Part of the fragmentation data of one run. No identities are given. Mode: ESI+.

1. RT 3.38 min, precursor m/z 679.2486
m/z 365.132 (100)
m/z 337.102 (45)
m/z 366.136 (19)
m/z 338.103 (13)
m/z 367.181 (9)
m/z 364.125 (8)
m/z 367.147 (7)
m/z 365.060 (7)
m/z 256.143 (7)
m/z 335.186 (7)
m/z 582.209 (6)
m/z 337.018 (6)
m/z 477.178 (5)
m/z 351.183 (5)

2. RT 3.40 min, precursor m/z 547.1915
m/z 337.101 (100)
m/z 338.107 (17)
m/z 233.071 (10)
m/z 337.027 (6)
m/z 101.020 (5)
m/z 85.074 (5)
m/z 259.100 (5)
m/z 149.062 (5)
m/z 305.140 (5)
m/z 514.186 (4)
m/z 205.138 (4)
m/z 199.121 (4)
m/z 181.052 (4)
m/z 510.187 (4)

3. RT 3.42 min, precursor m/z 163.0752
m/z 163.076 (100)
m/z 105.035 (24)

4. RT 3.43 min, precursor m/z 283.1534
m/z 265.148 (100)
m/z 101.063 (77)
m/z 183.103 (49)
m/z 84.074 (39)
m/z 97.067 (38)
m/z 247.237 (37)
m/z 265.101 (34)
m/z 101.098 (32)
m/z 155.100 (31)
m/z 149.054 (30)
m/z 171.142 (30)
m/z 266.158 (30)
m/z 281.325 (30)
m/z 245.143 (29)

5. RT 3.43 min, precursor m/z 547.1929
m/z 337.103 (100)
m/z 233.078 (21)
m/z 338.102 (20)
m/z 338.076 (10)
m/z 167.073 (6)
m/z 365.123 (6)
m/z 203.013 (4)
m/z 283.119 (4)
m/z 351.186 (4)
m/z 267.057 (3)
m/z 207.068 (3)
m/z 312.169 (3)
m/z 299.143 (3)
m/z 349.161 (3)

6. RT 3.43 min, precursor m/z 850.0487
m/z 808.001 (100)
m/z 850.039 (41)
m/z 807.924 (37)
m/z 809.023 (21)
m/z 655.960 (17)
m/z 808.971 (16)
m/z 543.968 (15)
m/z 453.284 (13)
m/z 227.934 (10)
m/z 420.126 (10)
m/z 471.975 (9)
m/z 237.904 (9)
m/z 675.998 (9)
m/z 229.108 (9)

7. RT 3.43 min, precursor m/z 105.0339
m/z 105.035 (100)
m/z 105.016 (56)

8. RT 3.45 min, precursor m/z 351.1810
m/z 351.180 (100)
m/z 235.098 (44)
m/z 293.140 (34)
m/z 89.062 (23)
m/z 209.064 (16)
m/z 101.952 (14)
m/z 189.131 (14)
m/z 295.229 (14)
m/z 111.910 (13)
m/z 349.140 (12)
m/z 225.135 (12)
m/z 251.135 (12)
m/z 151.081 (12)
m/z 320.184 (11)

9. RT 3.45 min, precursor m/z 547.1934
m/z 337.098 (100)
m/z 338.110 (33)
m/z 233.077 (21)
m/z 309.110 (12)
m/z 339.101 (12)
m/z 545.258 (10)
m/z 127.033 (10)
m/z 547.200 (10)
m/z 327.127 (9)
m/z 404.244 (9)
m/z 159.069 (9)
m/z 338.071 (8)
m/z 333.129 (8)
m/z 334.133 (8)

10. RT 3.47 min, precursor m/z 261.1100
m/z 107.091 (100)
m/z 185.106 (92)
m/z 215.132 (71)
m/z 245.115 (71)
m/z 203.113 (70)
m/z 225.162 (69)
m/z 228.151 (63)
m/z 188.038 (60)
m/z 217.162 (50)
m/z 244.139 (36)
m/z 183.101 (34)
m/z 229.074 (15)

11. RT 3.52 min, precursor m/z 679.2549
m/z 365.133 (100)
m/z 337.102 (67)
m/z 366.147 (37)
m/z 338.108 (14)
m/z 381.144 (12)
m/z 337.039 (9)
m/z 382.191 (9)
m/z 351.182 (8)
m/z 149.066 (7)
m/z 232.202 (7)
m/z 195.108 (7)
m/z 441.201 (7)
m/z 413.184 (7)
m/z 417.773 (7)

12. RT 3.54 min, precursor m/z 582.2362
m/z 268.085 (100)
m/z 582.237 (48)
m/z 124.036 (16)
m/z 209.080 (15)
m/z 337.120 (15)
m/z 269.089 (12)
m/z 162.067 (11)
m/z 268.976 (11)
m/z 357.135 (11)
m/z 338.106 (11)
m/z 393.197 (10)
m/z 277.107 (10)
m/z 191.099 (10)
m/z 202.130 (10)

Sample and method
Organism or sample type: Homo sapiens
Acquired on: maXis
Treatment: decomposition of donor body outdoors
Material: skin swab
Extract: 80% methanol
Method: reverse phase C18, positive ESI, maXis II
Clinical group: deceased
Study: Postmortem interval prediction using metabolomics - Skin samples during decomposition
